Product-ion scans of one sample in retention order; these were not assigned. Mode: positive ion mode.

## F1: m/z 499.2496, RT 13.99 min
497.2422 100
499.2492 96
135.0786 22
137.0554 20
181.0758 20
295.1452 19
177.0845 19
496.2393 18
497.1878 18
164.0817 17
251.1311 17
123.0375 16
290.0774 16
354.2611 16
151.0321 13
205.0827 13
247.1293 13
253.0992 13
207.0997 12
194.0930 12
265.1465 12
261.0856 12

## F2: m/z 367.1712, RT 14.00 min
367.1762 100
365.1920 35
365.1635 33
365.1343 30
123.0401 28
237.1091 25
137.0572 14
311.1435 14
177.0847 12
181.0846 11
365.2595 11
209.0760 10
125.0206 10
233.1199 10
191.1026 10
165.0488 9
190.9908 9
121.0587 8
207.0958 7
235.1339 7
267.0731 7
282.1341 7

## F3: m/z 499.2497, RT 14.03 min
499.2539 100
497.2299 87
497.2827 46
123.0422 32
237.1117 29
496.2597 28
122.0342 27
179.0698 27
193.1268 24
235.1296 23
165.0478 22
369.1902 22
209.0754 21
138.0645 19
197.0749 17
124.0453 16
373.2449 16
437.2689 16
325.1350 14
496.3177 14
348.1842 14
470.8078 13

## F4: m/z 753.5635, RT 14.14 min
753.5624 100
709.3789 37
707.5283 21
751.4954 15
749.5097 13
710.4022 13
417.3057 12
175.1117 11
473.3234 11
371.2532 11
148.9931 10
337.1612 10
405.2988 10
708.5291 10
265.1060 10
121.1015 9
749.8208 9
408.7595 9
708.4848 9
97.0908 9
345.1060 8
123.0376 8

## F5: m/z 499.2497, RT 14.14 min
499.2500 100
497.2408 49
271.1130 29
237.1052 28
295.1530 23
251.1181 21
123.0439 18
193.0879 18
267.1148 17
160.0355 16
309.1638 16
197.1106 16
251.1618 16
351.1846 16
496.3447 15
80.9476 15
226.0528 14
423.1833 14
181.0908 14
195.0964 14
83.0488 13
320.8020 13

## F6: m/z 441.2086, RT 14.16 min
441.2076 100
439.1933 68
439.2249 50
123.0414 48
197.0793 22
193.0802 21
237.1103 20
311.1485 19
251.1224 17
209.0797 16
295.1569 16
116.0744 16
222.1154 15
357.0142 15
381.2225 15
137.0530 14
192.0776 13
239.0866 13
245.9436 12
252.1299 12
358.9592 12
223.0978 12

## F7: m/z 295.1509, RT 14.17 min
295.1502 100
237.1070 46
158.9619 28
179.0673 26
90.9747 25
177.0871 17
293.1679 16
195.0962 15
180.0773 15
264.9393 14
293.1383 14
179.9882 12
221.1176 12
249.1442 12
182.0729 11
248.1751 10
274.9870 10
172.0160 9
271.7484 8
125.0204 8
268.9626 8
123.0423 8

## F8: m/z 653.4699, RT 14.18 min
653.4644 100
651.3306 14
282.2793 12
163.0702 11
327.1513 11
651.4319 10
285.2289 10
123.0394 10
181.0860 8
426.2084 8
297.1394 8
141.1637 7
263.1003 7
253.1055 7
360.1653 7
251.1303 7
252.1341 7
279.1640 7
651.8030 7
569.2858 6
587.9809 6
251.1668 6

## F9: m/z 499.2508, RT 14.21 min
499.2516 100
497.2526 60
237.1066 30
123.0423 28
425.2079 22
193.0812 20
251.1249 19
295.1545 19
164.0775 18
309.1640 16
369.1881 16
173.0971 16
251.0920 15
223.0982 14
117.0397 13
417.1905 13
336.1792 13
113.0583 13
277.1292 13
416.0378 12
286.8259 12
295.1094 12

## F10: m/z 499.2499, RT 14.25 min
497.2333 100
499.2560 86
181.0817 57
253.1005 32
249.1121 31
369.1826 28
497.2821 26
123.0422 25
197.0795 22
193.0801 16
409.2163 16
154.0571 16
221.1177 16
140.0422 15
180.1111 15
496.2607 15
325.1574 15
437.2167 15
237.1088 14
195.0523 14
411.2372 14
349.1609 13

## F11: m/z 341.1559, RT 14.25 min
341.1609 100
209.0759 54
123.0403 32
181.0845 28
164.0820 25
339.1162 24
339.1763 24
339.1363 23
300.0532 19
276.9788 16
183.0552 15
339.2073 15
273.1510 15
210.1130 13
101.0720 13
203.1828 13
170.0553 12
171.1048 12
193.0837 12
242.1226 12
107.9703 11
202.9694 11

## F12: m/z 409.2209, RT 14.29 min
409.2209 100
407.2419 36
407.1974 31
123.0391 18
181.0806 17
349.1532 17
387.9706 15
348.1847 14
237.1066 14
90.9768 12
352.1788 10
391.2232 10
333.1634 10
407.3206 10
123.0859 9
250.9759 9
323.1389 9
105.9965 8
221.1205 8
277.1389 8
183.0623 8
268.2519 8

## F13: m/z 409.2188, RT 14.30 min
409.2141 100
407.2120 40
223.0936 21
407.1735 19
307.1498 18
183.0626 18
237.1126 15
226.0652 14
368.1990 13
181.0832 12
353.2029 12
219.1019 11
151.0760 11
345.2253 11
347.1772 11
353.1577 11
376.3131 11
214.9715 10
278.1336 10
309.1628 10
344.2364 10
137.0544 9

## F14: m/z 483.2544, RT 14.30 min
481.2481 100
481.1922 38
137.0575 35
283.1149 33
345.2511 28
160.0357 25
179.0649 24
237.1123 24
191.1052 23
238.1176 21
253.1092 21
298.1758 20
181.0800 20
404.9679 19
263.9568 18
193.0934 17
197.0777 17
140.0647 17
223.0938 17
225.0796 17
315.0081 17
281.1385 16

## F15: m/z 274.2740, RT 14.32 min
274.2755 100
80.9477 13
88.0760 11
226.0801 11
202.0900 10
172.0565 9
172.0782 7
181.0899 7
256.1293 7
182.0558 7
241.1154 6
168.0804 5
188.0653 5
224.1062 4
184.9735 4
255.1199 4
235.1675 4
239.1267 4
209.0791 4

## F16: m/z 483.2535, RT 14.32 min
483.2511 100
481.2431 92
123.0396 59
237.1079 44
179.0630 29
315.2038 28
137.0573 26
480.2687 20
222.1214 19
213.9069 18
252.9280 18
413.1731 16
234.9949 16
337.1600 16
193.0821 15
434.2791 15
136.9954 15
163.1459 15
181.0438 15
194.0903 15
216.9212 14
235.1308 14

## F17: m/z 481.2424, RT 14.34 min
481.2431 100
479.2227 72
123.0427 54
251.0714 54
295.1204 44
181.0771 43
365.1848 38
237.1067 35
269.0944 31
307.1457 26
223.0961 25
193.0963 24
243.1696 24
421.2137 23
81.0338 22
419.2506 22
209.0124 19
183.1053 18
259.0829 18
343.2119 18
355.1743 18
115.9608 17

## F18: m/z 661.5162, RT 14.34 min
495.2708 100
659.5201 97
123.0418 88
363.2079 84
659.4261 82
659.3363 79
209.0784 75
253.1033 75
227.0969 63
203.0276 59
243.0593 59
291.0599 59
97.0661 58
330.8495 58
333.1749 58
491.2741 56
211.1309 55
586.5268 53
379.1659 52
595.1589 52
659.5742 52
137.0601 51

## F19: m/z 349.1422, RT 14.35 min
349.1429 100
347.1838 9
347.2517 5
263.1631 5
347.1304 3
293.1405 3
347.2791 3
181.0830 3
249.1194 3
276.1651 3
347.2175 3
279.1230 3
290.1352 2
306.1356 2
221.0748 2
243.0763 2
303.0824 2
123.0420 2
231.0923 2
277.1383 2
179.0678 2
195.9377 2

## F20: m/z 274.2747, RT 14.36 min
274.2762 100
202.0873 18
160.0362 11
256.2542 11
257.1306 7
256.1450 6
172.0758 5
85.1003 5
238.2453 5
194.1205 4
203.0862 4
144.0768 4
80.9468 4
93.0765 4
207.0265 4
106.9540 4
236.2063 4
231.1439 4
233.9980 3
115.0516 3
88.0739 3
213.2290 2

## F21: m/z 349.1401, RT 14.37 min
349.1411 100
347.2134 6
293.1352 4
347.1739 3
109.0646 2
179.1424 2
231.0730 2
83.0869 2
347.1445 2
181.0855 2
347.2595 2
278.1439 2
81.0295 2
283.1211 2
89.1092 2
178.9981 1
282.1349 1
319.9175 1
347.1162 1
306.9662 1
254.1135 1
291.9509 1

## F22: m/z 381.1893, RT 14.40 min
381.1849 100
379.2114 54
379.1694 48
123.0422 44
313.1450 30
257.0800 21
321.1648 15
177.0827 14
343.2227 14
237.1108 12
309.1809 12
119.9567 11
209.1081 11
229.0860 11
125.0249 11
279.1181 11
208.0621 10
255.1201 10
301.1708 10
78.8931 10
138.0895 10
315.1867 10

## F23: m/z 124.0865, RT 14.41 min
124.0864 100
80.0026 3

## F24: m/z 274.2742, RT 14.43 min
274.2750 100
256.1345 19
202.0823 15
226.0879 13
221.1190 7
145.0898 5
162.8156 5
201.0690 5
139.0720 5
154.9740 5
97.0627 4
256.2566 4
146.0970 4
149.0196 4
167.0707 4
169.1375 4
160.0446 3
256.1623 3
172.0782 3
255.2583 3
218.1579 3

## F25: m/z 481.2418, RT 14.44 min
481.2370 100
251.0681 79
479.3340 34
179.0640 31
479.3034 29
192.9174 26
479.2580 26
195.1013 24
269.0795 24
177.1272 23
344.3082 21
137.0567 21
252.7995 20
411.2308 20
377.2454 19
158.9612 18
163.0711 17
197.0786 17
367.2531 17
243.1866 17
108.0292 17
177.0972 17

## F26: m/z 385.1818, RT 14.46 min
385.1846 100
383.1614 40
255.1216 26
383.1937 24
123.0388 24
237.1082 20
121.0602 17
137.0582 17
253.1069 16
311.1457 16
164.0835 13
181.0818 13
209.0730 12
383.2386 11
165.0831 11
303.0853 11
239.0776 11
80.9479 9
182.9735 9
367.1960 9
349.2945 8
193.0905 8

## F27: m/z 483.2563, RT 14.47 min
483.2563 100
481.2442 63
123.0421 37
481.2874 31
177.0146 19
393.2143 18
413.2371 17
189.0143 16
193.1083 16
213.0720 15
294.1359 15
217.9423 15
260.0316 15
237.1111 14
211.0925 13
259.1312 13
260.0999 13
441.1096 13
123.0134 13
394.2712 13
124.0433 13
159.0414 13

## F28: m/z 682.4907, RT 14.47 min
682.4960 100
195.0974 17
615.5005 12
608.3583 11
226.9443 11
655.0869 10
679.2950 10
223.0931 9
279.1677 9
379.1705 9
175.0383 9
365.2297 8
616.4963 8
285.2182 8
295.7769 8
357.1564 8
291.2331 8
176.9801 8
279.1175 8
119.0833 8
318.2198 8
327.0765 7

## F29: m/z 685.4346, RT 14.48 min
685.4385 100
682.4914 37
683.0012 18
615.4927 14
683.4924 14
123.0420 9
683.3590 6
123.0788 6
101.0730 5
616.5020 5
309.1656 4
683.6178 4
216.9271 4
561.4792 4
651.9565 4
235.1471 3
249.2145 3
427.2561 3
283.1220 3
137.0914 3
381.9037 3
524.3445 3

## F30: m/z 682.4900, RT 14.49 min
682.4946 100
615.4875 24
123.0414 21
679.3586 15
193.0818 12
80.9458 11
179.1144 11
384.1317 9
243.9460 9
430.2830 9
680.4103 9
348.9163 8
362.1329 8
251.1238 8
332.0469 8
680.3598 8
142.9402 8
237.1066 8
284.1472 7
453.1776 7
511.3711 7
680.3019 7

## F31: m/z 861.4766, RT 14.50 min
861.4809 100
605.2340 33
583.2498 10
226.9479 8
329.0213 8
727.4155 7
170.9802 7
270.9787 7
606.2465 7
177.0870 6
584.2482 6
857.5600 6
273.1651 5
607.2316 5
857.6498 5
271.1379 5
301.2086 5
267.1791 5
323.1490 4
345.0243 4
197.1117 4
203.0266 4

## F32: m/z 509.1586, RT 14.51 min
281.0788 100
507.2649 29
507.1710 22
507.2206 19
251.0649 16
198.0818 15
204.1893 13
226.9569 13
282.0834 13
335.1849 13
184.9828 12
268.1209 11
229.0852 11
375.2201 11
267.1021 11
438.9673 10
282.2753 10
216.9220 10
440.2313 10
249.1108 9
317.0222 9
178.8970 9

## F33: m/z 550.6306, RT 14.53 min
550.6313 100
298.3479 23
226.9497 15
547.2681 11
264.9328 11
295.1466 10
378.8327 10
123.0427 9
371.2358 9
307.0995 9
112.9596 9
298.2883 8
253.2613 8
190.9230 8
255.0695 8
207.1346 8
311.0998 8
278.1446 7
337.0273 7
319.2195 7
456.8567 7
423.1774 7

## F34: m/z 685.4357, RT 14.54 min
685.4370 100
682.9910 27
682.4940 24
683.4979 10
179.0693 8
682.7339 7
123.0429 7
193.0089 7
683.3688 6
216.9216 6
198.1018 6
324.1584 5
500.9702 5
411.0755 5
161.0176 5
467.2398 5
410.8528 5
158.9633 5
387.1993 5
416.1924 5
559.4688 5
262.9968 5

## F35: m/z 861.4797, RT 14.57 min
861.4773 100
583.2487 19
605.2372 13
270.9836 12
329.0279 10
288.9941 6
606.2399 5
607.2383 5
200.9498 4
90.9768 4
226.9475 3
362.9226 2
322.8635 2
585.2564 2
640.4920 2
858.1155 2
184.8870 2
584.2722 2
330.0338 2
323.2063 2
331.0203 2
639.5031 2

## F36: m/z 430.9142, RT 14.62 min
226.9503 100
90.9753 29
158.9658 12
400.8369 10
220.9369 9
307.1606 9
388.8467 9
268.9685 8
159.0119 8
273.1807 8
227.1247 7
228.9564 7
270.8810 7
349.9884 7
361.8211 7
374.1120 7
405.1611 7
393.2922 7
267.9682 6
281.0748 6
373.2588 6
133.0869 5

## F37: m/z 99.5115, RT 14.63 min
97.0084 100
88.0034 81
78.9981 38
98.0036 29
89.0034 21
81.0939 13
79.9959 11
96.9679 8
83.9942 2

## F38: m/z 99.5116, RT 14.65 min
97.0085 100
88.0032 80
98.0049 43
78.9982 32
89.0008 26
79.9958 11
87.0030 8
93.0013 5
92.0915 3
97.0799 3
83.9970 3
86.9400 2
96.0107 2
96.9285 2

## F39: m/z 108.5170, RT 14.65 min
87.0038 100
96.0084 49
98.0131 39
77.9974 30
88.0051 30
97.0100 24
82.9952 13
97.9986 9
86.0039 9
78.9970 4
90.9442 4
79.9963 4
81.9956 4
87.0759 4
89.0019 4
82.0092 3
85.0053 3
87.0537 3
105.0079 3
93.9552 3
95.0115 3
99.0102 3

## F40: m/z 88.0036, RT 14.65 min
77.9979 100
74.9933 62
85.0109 46
86.0057 33
82.9961 29

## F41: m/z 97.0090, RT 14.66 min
97.0095 100
88.0048 63
87.0046 48
94.0134 11
87.0599 11
89.9511 10
87.9840 8

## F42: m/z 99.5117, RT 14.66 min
97.0088 100
88.0035 70
89.0014 28
98.0066 27
78.9984 23
96.0089 11
77.9986 8
87.0021 8
79.0175 7
83.9971 5
79.9956 4
84.9442 3
97.9543 2
95.9934 2
81.0309 1
85.9331 1
85.0001 1

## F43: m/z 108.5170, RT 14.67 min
87.0035 100
96.0090 32
77.9980 27
86.0057 7
97.0082 5
98.0142 5
82.9949 4
99.9473 3
95.0107 3
88.0034 3
78.9978 2
76.9983 2
105.0110 2
90.9474 1
81.9337 1
95.1071 1
99.9898 1

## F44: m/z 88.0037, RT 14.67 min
77.9982 100
82.9965 27
81.9365 19
78.9984 17
85.0084 16

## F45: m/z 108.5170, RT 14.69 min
87.0034 100
96.0086 54
77.9975 33
86.0056 17
82.9957 12
105.0151 7
99.0121 6
99.9492 4
97.0098 3
88.0047 3
98.0123 3
106.0141 3
78.9995 2
94.0118 2
78.9222 2
77.0011 2
87.1005 1
90.9884 1
101.0081 1
93.0031 1
97.9285 1
97.9471 1

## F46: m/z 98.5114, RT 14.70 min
87.0035 100
96.0081 39
77.9983 26
97.0088 16
88.0037 15
82.9960 7
88.0240 4
86.0060 4
95.0087 2
86.9584 2
76.9906 2
92.9457 2
81.9367 2
77.9771 2
90.9450 1
93.0417 1

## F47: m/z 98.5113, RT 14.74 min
87.0032 100
96.0086 55
77.9984 18
97.0072 11
88.0042 9
82.9957 6
88.0213 4
78.9988 2
81.9352 2

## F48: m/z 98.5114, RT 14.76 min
87.0031 100
96.0085 47
77.9985 12
97.0059 6
82.9958 4
78.9985 4
88.0037 4
95.0117 2
88.0225 1

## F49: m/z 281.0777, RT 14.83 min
236.8789 100
214.0526 88
259.8940 80
259.9107 70
191.8752 60
216.0296 58
277.0665 52
249.0338 50
272.0652 49
108.0410 48
200.8706 45
241.8957 44
173.8295 42
197.0945 42
176.0426 41
156.8853 40
224.0306 40
236.9712 40
145.8977 38
165.0307 38
245.9685 38
208.8780 37

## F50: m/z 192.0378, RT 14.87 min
192.0359 100
167.9540 66
128.9507 63
160.0163 57
181.0284 52
185.0548 46
131.9732 36
169.0181 36
146.9604 35
180.9299 29
149.9573 28
156.0094 28
84.9557 25
156.0811 25
188.0472 24
189.0578 24
173.0611 22
177.0448 22
141.0631 22
128.0555 21
130.0705 21
114.9579 20

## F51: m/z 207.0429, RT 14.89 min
84.9591 100
207.0412 32
143.9940 27
125.9844 25
129.9506 16
113.9655 16
191.0541 13
128.9509 12
144.0471 12
182.0409 12
191.1460 12
162.0039 11
163.0353 11
146.9608 10
164.0184 9
200.0550 9
165.0907 9
97.9889 8
196.0353 8
162.1320 8
118.9649 8
186.0229 8

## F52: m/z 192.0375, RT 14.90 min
172.0230 100
192.0354 82
181.0292 42
164.9852 41
128.9521 39
171.0403 36
123.9652 35
146.9832 33
146.9606 29
183.0338 27
131.9724 26
170.9747 24
128.0627 24
160.0144 23
149.9512 23
185.0598 19
163.0727 17
169.0734 17
167.9611 17
168.0292 16
108.9585 15
175.0356 15

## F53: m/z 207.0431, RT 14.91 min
84.9598 100
125.9865 72
185.0617 39
207.0461 32
167.0099 29
182.0100 27
196.0340 26
141.9823 25
195.0329 21
161.0638 20
128.0604 20
131.9762 19
198.9337 17
143.9997 17
157.9616 16
173.9734 15
174.0498 14
197.0413 14
202.9704 14
205.0400 14
152.9462 14
81.0704 13

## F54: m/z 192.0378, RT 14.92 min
192.0387 100
181.0309 52
128.9509 43
172.0255 41
131.9743 31
146.9585 28
177.0331 25
167.9778 25
123.9615 22
164.9832 20
135.0411 19
146.9731 19
151.0123 19
169.0622 19
188.0538 18
161.0474 17
190.0670 17
149.9616 16
160.0173 16
178.0228 16
185.0534 15
179.9510 13

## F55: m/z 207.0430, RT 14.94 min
84.9593 100
143.9957 42
200.0452 41
185.0590 26
207.0409 25
118.9650 21
125.9849 21
203.0710 20
129.9553 18
186.0597 16
190.9347 14
126.9550 14
202.0781 14
131.9781 13
141.9802 13
166.0257 13
143.9688 12
165.0071 12
175.9847 12
187.9840 11
165.0945 11
190.9997 11

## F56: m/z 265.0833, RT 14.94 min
265.0851 100
131.0476 29
134.0602 23
113.9628 22
218.0659 22
249.0571 21
242.9604 21
184.0068 20
213.0639 20
214.0582 20
194.9742 19
257.1368 17
105.9705 17
141.9623 17
190.8746 17
192.9634 17
219.0775 17
174.0470 16
179.8492 16
225.0754 16
156.9532 16
245.8673 16

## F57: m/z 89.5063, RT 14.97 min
87.0037 100
77.9984 34
86.0060 16
81.9366 9
82.9947 7
77.0000 4
88.0038 3
79.9944 2
81.9975 2
80.9424 1

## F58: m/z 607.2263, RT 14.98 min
349.1406 100
350.1445 15
345.2371 10
281.0789 8
346.2409 7
213.0551 6
491.6509 5
491.1422 5
386.1068 4
243.0660 3
243.1735 3
248.0413 3
303.0536 3
387.1078 3
229.0872 2
347.2546 2
492.1285 2
266.0725 2
228.0513 2
349.0690 2
280.1298 2
351.1511 2

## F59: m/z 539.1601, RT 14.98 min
281.0775 100
282.0817 20
299.0887 15
386.1049 5
280.1304 3
213.0540 3
426.1380 3
141.0186 2
498.3504 2
350.0676 2
256.0753 2
331.0503 2
264.9828 2
435.1219 2
201.9140 1
280.3214 1
259.0917 1
358.7711 1
285.0480 1
252.9086 1
237.0352 1
387.1053 1

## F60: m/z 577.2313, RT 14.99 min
349.1405 100
350.1438 21
346.2408 14
345.2390 9
213.0534 9
351.1450 5
349.0470 4
321.1502 4
81.0314 3
243.1723 3
243.0604 3
322.1510 3
163.1510 2
185.0559 2
183.0977 2
125.0548 2
269.0738 2
317.2070 2
251.0646 2
318.9773 2
320.9786 2
184.9792 2

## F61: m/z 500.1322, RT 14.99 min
385.0920 100
259.0987 71
243.0648 65
394.0926 49
229.0477 42
384.1068 38
213.0507 34
260.1035 31
214.0599 26
227.0675 24
395.0930 23
200.0433 20
228.0424 20
349.0598 20
215.0691 18
393.0970 18
185.0592 16
251.0674 16
175.0402 15
288.9818 14
457.0620 14
172.0520 14

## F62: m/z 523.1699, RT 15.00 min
265.0830 100
281.0763 42
266.0888 22
267.0975 14
285.1086 6
213.0520 6
282.0820 6
408.1048 6
243.0704 5
280.1264 4
283.0829 4
299.0833 4
187.0461 4
228.0441 4
259.0998 4
245.1134 4
386.1054 4
317.0425 4
141.0187 4
173.8750 3
406.7650 3
464.9022 3

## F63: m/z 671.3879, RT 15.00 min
345.2391 100
349.1413 89
346.2425 29
350.1408 19
107.0845 8
81.0293 8
243.1673 6
347.2587 5
415.0807 5
243.0621 4
229.0841 4
244.1778 3
441.1450 3
125.0589 3
343.2300 3
444.0822 3
229.9979 3
184.0158 3
487.6955 3
313.9695 3
405.1390 3
445.1021 3

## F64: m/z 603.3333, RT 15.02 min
345.2404 100
349.1432 70
243.1712 21
213.0553 21
346.2449 21
81.0302 9
125.0578 9
228.0791 8
243.0625 7
281.0760 6
491.1498 6
214.0602 6
374.0055 5
244.1801 4
280.1359 4
376.0222 3
379.0653 3
259.1013 3
299.0912 3
272.0713 3
347.0184 3
279.1547 3

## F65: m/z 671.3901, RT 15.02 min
349.1435 100
345.2408 52
346.2463 24
350.1468 10
213.0552 7
244.1753 5
243.1670 5
298.0842 4
183.0991 3
81.0676 3
281.0841 3
351.1493 3
444.1443 3
286.9976 3
409.1108 3
168.9445 3
427.1405 3
185.0612 3
297.1129 3
393.8285 3
212.0802 2
383.9390 2

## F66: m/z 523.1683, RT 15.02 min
265.0842 100
281.0789 44
266.0864 17
267.0973 17
213.0558 15
243.0638 10
229.0823 8
282.0855 6
280.1342 6
285.1095 5
228.0741 5
483.1324 5
267.0594 5
372.1048 5
380.1088 5
200.0457 5
521.1418 4
301.0452 4
299.0861 4
217.0478 4
317.1195 4
159.0262 3

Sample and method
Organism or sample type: Citrus sinensis
Mass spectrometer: maXis 4G
Preparation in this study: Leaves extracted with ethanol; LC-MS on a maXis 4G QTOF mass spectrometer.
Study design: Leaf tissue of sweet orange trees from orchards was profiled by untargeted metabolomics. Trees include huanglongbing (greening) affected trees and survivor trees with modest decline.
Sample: material: leaf; extract: ethanol; method: maXis 4G LC-MS
Project: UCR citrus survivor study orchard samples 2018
